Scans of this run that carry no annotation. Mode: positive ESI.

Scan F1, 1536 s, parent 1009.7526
1009.751 100
727.495 2
728.501 1

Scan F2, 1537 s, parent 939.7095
939.709 100

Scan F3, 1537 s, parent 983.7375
983.735 100
981.698 12

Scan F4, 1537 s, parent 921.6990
921.699 100
855.741 10
856.742 4

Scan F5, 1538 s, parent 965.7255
965.726 100
683.470 1
755.493 1
684.477 1

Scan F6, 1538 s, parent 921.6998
921.700 100
855.741 6
856.743 3

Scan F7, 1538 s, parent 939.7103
939.710 100

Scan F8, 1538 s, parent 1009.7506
1009.752 100
727.497 1

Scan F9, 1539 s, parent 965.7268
965.725 100
683.470 1
755.488 1

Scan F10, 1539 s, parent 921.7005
921.699 100
855.739 2
856.748 1
639.443 1
711.465 1

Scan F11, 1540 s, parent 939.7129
939.710 100
937.673 5

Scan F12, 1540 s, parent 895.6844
895.683 100

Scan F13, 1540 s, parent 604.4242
604.423 100
265.962 4

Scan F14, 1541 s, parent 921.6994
921.700 100
855.740 1
856.743 1

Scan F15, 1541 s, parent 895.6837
895.684 100

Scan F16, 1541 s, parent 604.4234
604.423 100
265.962 4

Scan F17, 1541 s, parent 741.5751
741.575 100
604.924 7
604.424 5

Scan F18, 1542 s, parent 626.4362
626.436 100

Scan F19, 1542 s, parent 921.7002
921.700 100
855.743 1
711.465 1
639.446 1

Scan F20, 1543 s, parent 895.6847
895.684 100
763.559 2

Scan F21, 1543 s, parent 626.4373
626.436 100

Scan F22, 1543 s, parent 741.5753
741.575 100
459.320 3
604.422 3

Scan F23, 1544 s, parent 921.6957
921.699 100
855.740 1
856.743 1
711.466 1

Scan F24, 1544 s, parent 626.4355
626.436 100

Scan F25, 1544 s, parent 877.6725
877.673 100

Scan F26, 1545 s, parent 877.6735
877.674 100
595.419 1

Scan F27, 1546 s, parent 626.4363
626.436 100

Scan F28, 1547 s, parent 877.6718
877.672 100
595.415 1

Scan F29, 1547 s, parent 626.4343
626.435 100

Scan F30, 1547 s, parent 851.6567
851.656 100

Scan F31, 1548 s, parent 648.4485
648.449 100

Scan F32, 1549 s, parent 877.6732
877.673 100

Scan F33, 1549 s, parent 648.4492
648.450 100
309.281 1

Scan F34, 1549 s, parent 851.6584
851.659 100

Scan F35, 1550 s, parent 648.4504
648.450 100
309.279 1

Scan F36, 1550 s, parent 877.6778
877.674 100
595.419 1

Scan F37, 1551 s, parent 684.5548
684.554 100
648.450 25
648.951 23
649.453 13
649.952 4

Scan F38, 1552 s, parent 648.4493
648.450 100
309.279 2

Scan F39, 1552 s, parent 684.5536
684.553 100
648.451 18
648.952 15
649.452 8
388.282 3
649.953 2

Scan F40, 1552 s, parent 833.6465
833.647 100
763.558 3

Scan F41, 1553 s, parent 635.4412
635.442 100
633.449 4

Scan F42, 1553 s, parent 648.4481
648.449 100
309.280 1

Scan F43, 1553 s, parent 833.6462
833.648 100

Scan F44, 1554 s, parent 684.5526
684.554 100
648.450 12
648.950 11
649.452 6
388.284 4

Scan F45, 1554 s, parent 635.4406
635.442 100
633.456 4

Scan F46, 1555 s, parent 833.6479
833.648 100

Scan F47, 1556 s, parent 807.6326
807.633 100

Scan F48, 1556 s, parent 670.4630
670.463 100
635.441 3

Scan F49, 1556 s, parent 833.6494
833.649 100

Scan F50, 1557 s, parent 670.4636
670.463 100
309.280 2

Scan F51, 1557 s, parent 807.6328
807.632 100

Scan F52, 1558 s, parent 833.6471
833.647 100

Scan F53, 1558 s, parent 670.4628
670.463 100
309.280 2

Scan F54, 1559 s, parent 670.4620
670.462 100
309.280 2

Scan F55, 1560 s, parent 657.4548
657.456 100
655.454 6

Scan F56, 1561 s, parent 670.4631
670.463 100
309.280 2
310.285 1

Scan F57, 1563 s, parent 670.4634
670.463 100
309.281 2

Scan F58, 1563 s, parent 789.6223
789.621 100
789.528 4
788.521 3
789.027 3

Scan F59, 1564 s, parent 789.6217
789.622 100
789.029 2

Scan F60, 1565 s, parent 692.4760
692.476 100
657.455 4
657.960 3
309.281 3

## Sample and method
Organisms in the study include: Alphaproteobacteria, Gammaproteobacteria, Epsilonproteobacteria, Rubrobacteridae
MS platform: maXis
Sample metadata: method: C18 reversed phase, positive ESI, maXis QToF; extract: acetone extract of biomass; material: bacterial cells
Dataset: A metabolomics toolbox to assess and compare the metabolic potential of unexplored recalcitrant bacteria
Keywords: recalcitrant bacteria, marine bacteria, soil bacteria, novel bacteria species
